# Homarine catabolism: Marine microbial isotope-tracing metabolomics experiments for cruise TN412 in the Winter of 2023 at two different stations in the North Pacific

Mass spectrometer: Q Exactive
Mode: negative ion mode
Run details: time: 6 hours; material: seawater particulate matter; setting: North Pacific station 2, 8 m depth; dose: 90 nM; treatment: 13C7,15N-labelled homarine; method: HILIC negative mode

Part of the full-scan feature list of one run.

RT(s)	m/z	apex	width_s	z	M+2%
1392	80.024	4.1e4	41	-	-
1392	251.423	4.1e4	15	-	-
1392	83.993	4.0e4	22	-	-
1394	164.065	5.1e4	19	-	-
1394	264.911	4.2e4	24	-	-
1394	93.019	4.1e4	28	-	-
1394	103.029	4.0e4	18	-	-
1394	215.093	3.8e4	12	-	-
1395	94.029	2.5e5	32	-	-
1396	164.057	5.4e4	26	-	-
1397	166.952	5.3e4	36	-	-
1397	248.966	5.0e4	42	-	-
1398	73.016	3.4e5	17	-	-
1398	133.984	2.4e5	90	-	-
1398	135.982	5.0e4	47	-	-
1398	176.065	4.2e4	43	-	-
1399	174.042	4.6e4	38	-	-
1400	148.961	4.3e5	477	1	-
1400	222.930	5.8e4	58	-	-
1402	272.925	5.3e4	6	-	-
1402	126.066	3.9e4	8	-	-
1403	174.941	8.6e4	15	-	-
1403	255.100	5.0e4	19	-	-
1403	121.003	4.0e4	32	-	-
1404	112.039	1.6e5	28	-	-
1404	92.026	4.7e4	7	-	-
1404	241.084	4.3e4	14	-	-
1405	75.008	3.8e5	73	-	-
1405	139.062	4.4e4	29	-	-
1405	80.013	4.1e4	17	-	-
1406	348.881	4.1e4	14	-	-
1407	134.981	2.8e5	295	-	-
1407	169.061	4.3e4	10	-	-
1408	61.027	7.2e4	26	-	-
1408	78.958	4.7e4	20	-	-
1408	164.939	4.1e4	20	-	-
1409	190.918	4.4e4	19	-	-
1410	116.927	3.6e5	170	-	-
1411	102.988	4.4e4	28	-	-
1412	214.081	1.0e5	46	-	-
